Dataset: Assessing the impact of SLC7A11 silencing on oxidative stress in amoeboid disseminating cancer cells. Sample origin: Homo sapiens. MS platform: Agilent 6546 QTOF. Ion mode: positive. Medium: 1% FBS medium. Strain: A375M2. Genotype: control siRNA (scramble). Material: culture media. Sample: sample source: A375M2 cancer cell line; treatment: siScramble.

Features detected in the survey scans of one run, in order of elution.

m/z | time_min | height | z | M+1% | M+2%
1053.865 | 0.14 | 9.4e3 | - | - | -
574.458 | 0.17 | 1.6e4 | - | - | -
122.070 | 0.17 | 1.4e4 | - | - | -
282.903 | 0.17 | 1.2e4 | - | - | -
339.371 | 0.19 | 2.2e4 | 1 | 24 | -
344.873 | 0.19 | 2.0e4 | - | - | -
474.830 | 0.19 | 1.1e4 | - | - | -
328.896 | 0.19 | 1.0e4 | - | - | -
458.852 | 0.19 | 8.3e3 | - | - | -
599.361 | 0.19 | 7.6e3 | - | - | -
534.382 | 0.19 | 6.2e3 | 2 | 75 | -
198.938 | 0.21 | 4.4e4 | 1 | 17 | 18
140.916 | 0.21 | 2.6e4 | - | - | -
110.008 | 0.21 | 2.0e4 | - | - | -
143.996 | 0.21 | 1.7e4 | - | - | -
128.018 | 0.21 | 1.4e4 | - | - | -
162.972 | 0.21 | 1.1e4 | - | - | -
554.595 | 0.21 | 7.2e3 | - | - | -
140.001 | 0.24 | 1.1e4 | - | - | -
186.006 | 0.24 | 1.1e4 | - | - | -
136.930 | 0.32 | 1.9e4 | - | - | -
160.180 | 0.41 | 1.7e4 | - | - | -
143.153 | 0.41 | 1.0e4 | - | - | -
126.127 | 0.42 | 3.9e4 | 1 | 13 | -
120.935 | 0.42 | 2.4e4 | - | - | -
204.887 | 0.44 | 7.8e3 | - | - | -
288.840 | 0.47 | 7.4e3 | - | - | -
124.086 | 0.49 | 9.8e3 | - | - | -
109.941 | 0.49 | 6.2e3 | - | - | -
174.877 | 0.51 | 9.6e3 | - | - | -
298.868 | 0.52 | 2.3e4 | - | - | -
252.863 | 0.52 | 9.5e3 | - | - | -
282.891 | 0.52 | 8.6e3 | - | - | -
117.930 | 0.54 | 1.9e4 | - | - | -
233.890 | 0.54 | 6.8e3 | - | - | -
218.910 | 0.54 | 6.5e3 | - | - | -
101.949 | 0.56 | 2.6e4 | - | - | -
126.935 | 0.56 | 1.6e4 | - | - | -
118.946 | 0.57 | 8.5e3 | - | - | -
236.898 | 0.59 | 3.6e4 | - | - | -
450.807 | 0.59 | 1.0e4 | - | - | -
116.940 | 0.61 | 3.3e4 | - | - | -
218.888 | 0.61 | 9.0e3 | - | - | -
258.880 | 0.61 | 6.5e3 | - | - | -
428.826 | 0.62 | 3.2e4 | - | - | -
626.768 | 0.62 | 9.3e3 | - | - | -
218.909 | 0.62 | 8.2e3 | - | - | -
434.841 | 0.66 | 1.2e4 | - | - | -
314.877 | 0.69 | 7.0e3 | - | - | -
239.965 | 0.71 | 1.2e4 | 1 | 25 | -
410.815 | 0.71 | 9.3e3 | - | - | -
612.781 | 0.71 | 6.6e3 | - | - | -
788.742 | 0.72 | 6.7e3 | - | - | -
412.860 | 0.74 | 3.3e4 | 1 | 7 | -
218.938 | 0.74 | 2.9e4 | - | - | -
200.928 | 0.74 | 1.4e4 | - | - | -
302.890 | 0.74 | 9.6e3 | - | - | -
198.917 | 0.74 | 8.0e3 | - | - | -
228.922 | 0.74 | 7.0e3 | - | - | -
246.933 | 0.76 | 2.9e4 | - | - | -
398.872 | 0.76 | 2.2e4 | - | - | -
414.838 | 0.76 | 2.0e4 | - | - | -
207.922 | 0.76 | 1.0e4 | - | - | -
802.730 | 0.76 | 8.3e3 | - | - | -
420.854 | 0.76 | 7.9e3 | - | - | -
118.085 | 0.76 | 6.4e3 | - | - | -
610.803 | 0.77 | 1.0e4 | - | - | -
396.827 | 0.77 | 7.1e3 | - | - | -
278.905 | 0.77 | 6.3e3 | - | - | -
418.877 | 0.77 | 6.2e3 | - | - | -
590.801 | 0.79 | 1.7e4 | - | - | -
604.788 | 0.79 | 1.2e4 | - | - | -
786.766 | 0.79 | 6.7e3 | - | - | -
596.819 | 0.79 | 6.2e3 | - | - | -
358.880 | 0.81 | 1.1e4 | - | - | -
766.763 | 0.84 | 1.2e4 | - | - | -
202.923 | 0.84 | 9.7e3 | - | - | -
964.712 | 0.84 | 6.3e3 | - | - | -
594.839 | 0.84 | 6.2e3 | - | - | -
574.833 | 0.86 | 1.4e4 | - | - | -
750.795 | 0.89 | 1.0e4 | - | - | -
942.726 | 0.89 | 8.3e3 | - | - | -
926.758 | 0.92 | 8.2e3 | - | - | -
728.817 | 0.94 | 2.2e4 | - | - | -
531.404 | 0.94 | 1.0e4 | - | - | -
1102.722 | 0.94 | 9.2e3 | - | - | -
1118.690 | 0.94 | 8.6e3 | - | - | -
904.779 | 0.96 | 1.8e4 | 1 | 13 | 11
1080.742 | 0.99 | 1.8e4 | 1 | 13 | -
126.054 | 0.99 | 1.3e4 | - | - | -
405.844 | 0.99 | 1.3e4 | - | - | -
1109.693 | 0.99 | 9.5e3 | - | - | -
933.731 | 0.99 | 7.3e3 | - | - | -
568.847 | 1.01 | 9.1e3 | - | - | -
1078.763 | 1.02 | 2.7e4 | 1 | 11 | 22
1094.730 | 1.02 | 2.4e4 | - | - | -
880.821 | 1.02 | 1.3e4 | - | - | -
1452.668 | 1.02 | 9.9e3 | - | - | -
757.768 | 1.02 | 8.2e3 | - | - | -
1606.650 | 1.02 | 7.0e3 | - | - | -
581.807 | 1.04 | 2.5e4 | - | - | -
1254.727 | 1.04 | 1.8e4 | - | - | -
704.858 | 1.04 | 1.5e4 | - | - | -
1232.744 | 1.04 | 6.9e3 | - | - | -
1056.783 | 1.06 | 1.0e4 | 1 | 14 | -
902.800 | 1.07 | 2.7e4 | - | - | -
918.767 | 1.07 | 2.6e4 | 1 | 11 | -
528.895 | 1.07 | 2.6e4 | 1 | 7 | 6
567.845 | 1.07 | 6.6e3 | - | - | -
551.867 | 1.09 | 8.0e3 | - | - | -
742.805 | 1.11 | 3.9e4 | 1 | 9 | -
1270.693 | 1.11 | 1.1e4 | - | - | -
178.974 | 1.11 | 1.1e4 | - | - | -
1644.592 | 1.11 | 6.2e3 | 1 | 29 | -
158.968 | 1.12 | 4.5e4 | - | - | -
252.142 | 1.12 | 1.4e4 | - | - | -
1276.706 | 1.12 | 1.4e4 | - | - | -
1468.634 | 1.12 | 1.2e4 | - | - | -
1430.689 | 1.12 | 9.6e3 | - | - | -
1628.633 | 1.12 | 6.2e3 | - | - | -
110.939 | 1.14 | 8.6e3 | - | - | -
726.838 | 1.16 | 3.2e4 | 1 | 9 | -
1292.672 | 1.16 | 1.7e4 | 1 | 19 | 23
1100.743 | 1.16 | 1.6e4 | - | - | -
160.964 | 1.26 | 8.8e3 | - | - | -
568.845 | 1.26 | 6.6e3 | - | - | -
198.961 | 1.29 | 2.1e4 | - | - | -
1308.639 | 1.29 | 7.0e3 | 1 | 23 | -
419.084 | 1.29 | 6.3e3 | 1 | 30 | -
1116.709 | 1.31 | 1.9e4 | - | - | -
728.830 | 1.31 | 6.1e3 | - | - | -
375.903 | 1.34 | 1.2e4 | - | - | -
924.781 | 1.36 | 1.7e4 | 1 | 12 | -
1298.686 | 1.36 | 6.6e3 | - | - | -
572.857 | 1.37 | 2.0e4 | - | - | -
552.874 | 1.42 | 7.0e3 | - | - | -
764.785 | 1.46 | 2.5e4 | - | - | -
1138.690 | 1.46 | 9.5e3 | 1 | 19 | -
1122.724 | 1.46 | 7.7e3 | - | - | -
923.006 | 1.46 | 7.5e3 | - | - | -
1490.613 | 1.46 | 6.5e3 | - | - | -
940.747 | 1.49 | 2.1e4 | - | - | -
1132.676 | 1.49 | 1.0e4 | - | - | -
1314.652 | 1.49 | 9.1e3 | - | - | -
394.872 | 1.49 | 7.6e3 | - | - | -
748.819 | 1.52 | 1.7e4 | - | - | -
376.901 | 1.52 | 1.5e4 | - | - | -
922.004 | 1.59 | 2.7e4 | - | - | -
396.895 | 1.59 | 2.4e4 | - | - | -
956.714 | 1.59 | 1.2e4 | - | - | -
356.891 | 1.59 | 9.8e3 | - | - | -
770.801 | 1.59 | 8.7e3 | - | - | -
528.899 | 1.59 | 7.6e3 | - | - | -
102.942 | 1.61 | 1.1e4 | - | - | -
946.763 | 1.62 | 8.4e3 | - | - | -
780.752 | 1.64 | 1.4e4 | - | - | -
962.728 | 1.64 | 9.9e3 | - | - | -
766.767 | 1.66 | 6.2e3 | - | - | -
121.050 | 1.71 | 4.2e4 | - | - | -
588.823 | 1.71 | 3.2e4 | 1 | 10 | -
372.869 | 1.72 | 2.7e4 | - | - | -
923.008 | 1.72 | 7.2e3 | 1 | 25 | -
594.839 | 1.74 | 1.0e4 | - | - | -
391.883 | 1.74 | 7.5e3 | - | - | -
392.883 | 1.74 | 6.4e3 | - | - | -
214.926 | 1.77 | 1.7e4 | - | - | -
123.054 | 1.81 | 9.0e3 | - | - | -
786.766 | 1.84 | 1.4e4 | - | - | -
978.693 | 1.84 | 8.9e3 | - | - | -
220.934 | 1.87 | 3.9e4 | - | - | -
808.746 | 1.96 | 7.5e3 | - | - | -
604.789 | 1.98 | 1.8e4 | - | - | -
610.805 | 1.99 | 1.6e4 | 1 | 11 | -
418.876 | 2.03 | 1.2e4 | - | - | -
198.961 | 2.08 | 8.1e3 | - | - | -
940.759 | 2.08 | 7.2e3 | - | - | -
412.860 | 2.09 | 4.6e4 | 1 | 5 | 7
394.849 | 2.09 | 8.9e3 | - | - | -
802.731 | 2.13 | 1.0e4 | - | - | -
196.916 | 2.14 | 1.6e4 | - | - | -
406.852 | 2.14 | 1.3e4 | - | - | -
200.928 | 2.18 | 7.6e3 | - | - | -
202.923 | 2.21 | 1.7e4 | - | - | -
398.873 | 2.28 | 8.8e3 | - | - | -
196.915 | 2.36 | 1.7e4 | - | - | -
632.786 | 2.38 | 8.9e3 | - | - | -
278.905 | 2.39 | 6.1e3 | - | - | -
246.933 | 2.43 | 1.1e4 | - | - | -
218.938 | 2.48 | 1.4e4 | - | - | -
414.840 | 2.48 | 8.6e3 | - | - | -
376.903 | 2.49 | 7.1e3 | - | - | -
218.888 | 2.53 | 1.1e4 | - | - | -
230.889 | 2.54 | 1.3e4 | - | - | -
456.825 | 2.54 | 8.4e3 | - | - | -
626.769 | 2.56 | 1.1e4 | - | - | -
242.915 | 2.56 | 8.8e3 | - | - | -
396.885 | 2.58 | 9.5e3 | - | - | -
212.878 | 2.58 | 9.3e3 | - | - | -
409.202 | 2.59 | 7.2e3 | - | - | -
600.280 | 2.61 | 3.5e4 | 1 | 23 | 7
425.197 | 2.61 | 3.4e4 | - | - | -
439.212 | 2.61 | 1.1e4 | 1 | 26 | -
396.897 | 2.61 | 9.3e3 | - | - | -
176.091 | 2.63 | 3.5e4 | - | - | -
582.270 | 2.63 | 2.8e4 | 1 | 24 | 13
614.296 | 2.63 | 8.7e3 | 1 | 34 | -
434.843 | 2.64 | 1.7e4 | - | - | -
444.798 | 2.66 | 8.2e3 | - | - | -
258.880 | 2.66 | 7.8e3 | - | - | -
236.899 | 2.68 | 4.6e4 | - | - | -
180.929 | 2.68 | 3.6e4 | - | - | -
239.965 | 2.68 | 1.5e4 | 1 | 17 | -
410.816 | 2.68 | 1.3e4 | - | - | -
642.737 | 2.68 | 9.0e3 | - | - | -
197.923 | 2.68 | 7.3e3 | - | - | -
321.872 | 2.68 | 6.6e3 | - | - | -
224.885 | 2.69 | 2.4e4 | - | - | -
233.890 | 2.69 | 2.1e4 | - | - | -
340.844 | 2.69 | 1.5e4 | - | - | -
216.897 | 2.69 | 1.5e4 | - | - | -
450.808 | 2.69 | 1.3e4 | - | - | -
225.902 | 2.69 | 1.2e4 | - | - | -
185.891 | 2.69 | 1.2e4 | - | - | -
302.890 | 2.69 | 1.1e4 | - | - | -
320.851 | 2.69 | 1.1e4 | - | - | -
177.903 | 2.69 | 1.0e4 | - | - | -
252.863 | 2.71 | 5.0e4 | - | - | -
117.930 | 2.71 | 4.6e4 | - | - | -
126.936 | 2.71 | 2.9e4 | - | - | -
118.947 | 2.71 | 2.7e4 | - | - | -
109.942 | 2.71 | 2.6e4 | - | - | -
100.963 | 2.71 | 2.1e4 | 1 | 12 | 17
236.886 | 2.71 | 1.8e4 | - | - | -
244.875 | 2.71 | 1.4e4 | - | - | -
512.777 | 2.71 | 1.0e4 | - | - | -
466.773 | 2.71 | 9.6e3 | - | - | -
302.862 | 2.71 | 8.3e3 | - | - | -
359.817 | 2.71 | 7.2e3 | - | - | -
122.913 | 2.71 | 6.8e3 | - | - | -
174.877 | 2.73 | 3.7e4 | - | - | -
366.843 | 2.73 | 2.1e4 | 1 | 24 | 22
382.821 | 2.73 | 2.1e4 | - | - | -
145.909 | 2.73 | 2.0e4 | - | - | -
275.866 | 2.73 | 1.9e4 | 1 | 16 | -
168.912 | 2.73 | 1.7e4 | - | - | -
160.923 | 2.73 | 1.2e4 | - | - | -
284.888 | 2.73 | 9.7e3 | - | - | -
282.903 | 2.73 | 9.7e3 | - | - | -
158.899 | 2.73 | 8.1e3 | - | - | -
137.920 | 2.73 | 7.7e3 | - | - | -
496.800 | 2.73 | 7.5e3 | - | - | -
309.853 | 2.73 | 6.5e3 | - | - | -
267.877 | 2.74 | 2.4e4 | 2 | 25 | -
202.899 | 2.74 | 2.3e4 | 2 | 27 | -
210.887 | 2.74 | 2.0e4 | - | - | -
324.867 | 2.74 | 1.5e4 | - | - | -
298.881 | 2.74 | 1.4e4 | - | - | -
336.816 | 2.74 | 8.5e3 | - | - | -
263.848 | 2.74 | 7.7e3 | - | - | -
450.795 | 2.76 | 1.3e4 | - | - | -
332.856 | 2.76 | 1.3e4 | 2 | 37 | -
320.838 | 2.76 | 1.1e4 | - | - | -
397.833 | 2.76 | 7.1e3 | - | - | -
580.752 | 2.76 | 6.9e3 | - | - | -
389.845 | 2.76 | 6.5e3 | - | - | -
259.888 | 2.78 | 1.7e4 | - | - | -
144.909 | 2.78 | 9.3e3 | - | - | -
186.921 | 2.78 | 8.2e3 | - | - | -
474.830 | 2.79 | 3.5e4 | - | - | -
170.926 | 2.79 | 3.5e4 | - | - | -
588.810 | 2.79 | 1.6e4 | 1 | 30 | 33
572.832 | 2.79 | 1.4e4 | 1 | 50 | 44
112.005 | 2.79 | 1.1e4 | - | - | -
158.927 | 2.79 | 8.9e3 | - | - | -
127.908 | 2.79 | 8.8e3 | - | - | -
112.921 | 2.79 | 6.8e3 | - | - | -
368.875 | 2.79 | 6.6e3 | - | - | -
218.909 | 2.81 | 2.7e4 | - | - | -
194.910 | 2.81 | 1.0e4 | - | - | -
414.880 | 2.81 | 1.0e4 | 1 | 36 | -
185.960 | 2.81 | 7.3e3 | - | - | -
348.866 | 2.81 | 6.2e3 | - | - | -
313.920 | 2.81 | 6.1e3 | - | - | -
200.936 | 2.83 | 4.8e4 | 1 | 8 | 19
246.118 | 2.83 | 3.9e4 | 1 | 11 | -
442.875 | 2.83 | 2.8e4 | 1 | 37 | 40
154.949 | 2.83 | 1.5e4 | - | - | -
316.878 | 2.83 | 8.5e3 | - | - | -
140.969 | 2.83 | 8.4e3 | - | - | -
139.973 | 2.83 | 7.9e3 | - | - | -
238.918 | 2.83 | 7.8e3 | - | - | -
556.855 | 2.83 | 7.7e3 | 1 | 52 | 71
186.086 | 2.83 | 6.8e3 | - | - | -
260.887 | 2.83 | 6.7e3 | - | - | -
284.924 | 2.83 | 6.4e3 | - | - | -
183.962 | 2.84 | 3.8e4 | - | - | -
204.097 | 2.84 | 1.6e4 | - | - | -
216.920 | 2.84 | 1.0e4 | - | - | -
111.009 | 2.84 | 8.6e3 | - | - | -
398.903 | 2.84 | 7.6e3 | - | - | -
300.901 | 2.84 | 7.3e3 | - | - | -
184.959 | 2.86 | 4.0e4 | - | - | -
124.939 | 2.86 | 3.8e4 | 1 | 15 | -
138.972 | 2.86 | 2.3e4 | - | - | -
266.914 | 2.86 | 2.1e4 | 1 | 27 | 28
110.959 | 2.86 | 1.8e4 | 1 | 15 | -
312.918 | 2.86 | 1.7e4 | - | - | -
434.818 | 2.86 | 1.1e4 | - | - | -
283.892 | 2.86 | 9.5e3 | - | - | -
426.898 | 2.86 | 8.1e3 | - | - | -
251.900 | 2.86 | 7.7e3 | 2 | 44 | -
426.199 | 2.86 | 7.4e3 | - | - | -
352.898 | 2.86 | 6.9e3 | - | - | -
109.962 | 2.88 | 1.5e4 | - | - | -
407.186 | 2.88 | 9.3e3 | - | - | -
254.895 | 2.88 | 7.1e3 | - | - | -
350.866 | 2.88 | 6.8e3 | - | - | -
299.038 | 2.89 | 3.2e4 | - | - | -
315.016 | 2.89 | 2.1e4 | - | - | -
130.085 | 2.89 | 1.8e4 | - | - | -
185.059 | 2.89 | 1.6e4 | - | - | -
170.944 | 2.89 | 8.2e3 | - | - | -
600.279 | 2.91 | 4.6e4 | 1 | 27 | -
204.895 | 2.91 | 2.7e4 | - | - | -
334.852 | 2.91 | 2.4e4 | - | - | -
176.883 | 2.91 | 1.9e4 | - | - | -
350.830 | 2.91 | 1.7e4 | - | - | -
160.905 | 2.91 | 1.5e4 | - | - | -
318.875 | 2.91 | 1.1e4 | - | - | -
288.860 | 2.91 | 8.0e3 | - | - | -
188.917 | 2.91 | 7.2e3 | - | - | -
226.890 | 2.93 | 1.4e4 | - | - | -
136.921 | 2.93 | 1.3e4 | - | - | -
356.846 | 2.93 | 7.3e3 | - | - | -
147.112 | 2.93 | 6.9e3 | - | - | -
414.813 | 2.93 | 6.6e3 | - | - | -
300.833 | 2.94 | 3.0e4 | - | - | -
368.820 | 2.94 | 1.9e4 | - | - | -
306.850 | 2.96 | 3.4e4 | - | - | -
294.876 | 2.98 | 1.0e4 | - | - | -
264.897 | 2.98 | 9.0e3 | - | - | -
221.123 | 2.99 | 1.6e4 | - | - | -
232.906 | 2.99 | 7.3e3 | - | - | -
300.893 | 2.99 | 6.7e3 | - | - | -
226.950 | 3.01 | 4.8e4 | - | - | -
288.920 | 3.01 | 2.4e4 | - | - | -
327.049 | 3.01 | 2.3e4 | - | - | -
220.933 | 3.01 | 1.1e4 | - | - | -
158.963 | 3.01 | 9.1e3 | - | - | -
248.881 | 3.01 | 6.8e3 | - | - | -
207.049 | 3.01 | 6.7e3 | - | - | -
186.911 | 3.03 | 1.6e4 | - | - | -
164.929 | 3.03 | 1.6e4 | - | - | -
216.921 | 3.03 | 1.4e4 | - | - | -
614.296 | 3.14 | 1.3e4 | 1 | 26 | -
219.081 | 3.16 | 3.8e4 | 1 | 10 | -
280.091 | 3.16 | 3.0e4 | - | - | -
221.017 | 3.16 | 1.2e4 | - | - | -
200.039 | 3.16 | 8.3e3 | - | - | -
359.089 | 3.18 | 1.2e4 | - | - | -
451.118 | 3.18 | 8.6e3 | - | - | -
197.099 | 3.18 | 8.2e3 | - | - | -
207.013 | 3.18 | 7.9e3 | - | - | -
164.028 | 3.19 | 2.8e4 | - | - | -
104.991 | 3.19 | 8.1e3 | - | - | -
175.118 | 3.21 | 1.5e4 | - | - | -
130.097 | 3.21 | 6.6e3 | - | - | -
261.086 | 3.23 | 3.8e4 | 1 | 12 | -
214.005 | 3.23 | 8.8e3 | - | - | -
239.104 | 3.26 | 7.3e3 | - | - | -
383.114 | 3.28 | 4.6e4 | - | - | -
205.067 | 3.28 | 2.0e4 | 1 | 12 | -
140.067 | 3.31 | 2.1e4 | - | - | -
169.057 | 3.31 | 9.2e3 | 1 | 13 | -
685.278 | 3.33 | 4.4e4 | 1 | 40 | 12
510.195 | 3.33 | 1.9e4 | 1 | 20 | 10
707.259 | 3.33 | 1.6e4 | 1 | 41 | 15
729.241 | 3.33 | 8.0e3 | 1 | 37 | -
384.117 | 3.34 | 7.5e3 | - | - | -
256.819 | 3.36 | 9.8e3 | - | - | -
137.070 | 3.38 | 2.3e4 | 1 | 6 | -
103.038 | 3.38 | 1.3e4 | - | - | -
113.029 | 3.39 | 4.7e4 | - | - | -
203.014 | 3.39 | 1.8e4 | - | - | -
112.021 | 3.39 | 1.4e4 | - | - | -
102.090 | 3.39 | 1.3e4 | - | - | -
306.060 | 3.41 | 1.9e4 | 1 | 12 | 7
328.042 | 3.41 | 1.9e4 | 1 | 16 | -
265.110 | 3.41 | 1.6e4 | 1 | 20 | 9
126.036 | 3.41 | 1.3e4 | - | - | -
219.025 | 3.41 | 9.1e3 | - | - | -
123.067 | 3.41 | 7.6e3 | - | - | -
423.061 | 3.41 | 6.9e3 | - | - | -
224.084 | 3.41 | 6.7e3 | - | - | -
164.036 | 3.41 | 6.2e3 | - | - | -
381.077 | 3.43 | 7.7e3 | - | - | -
570.220 | 3.44 | 2.5e4 | 1 | 23 | 10
263.145 | 3.44 | 2.4e4 | 1 | 14 | -
176.091 | 3.44 | 2.1e4 | 1 | 10 | -
825.242 | 3.44 | 9.4e3 | 1 | 34 | 42
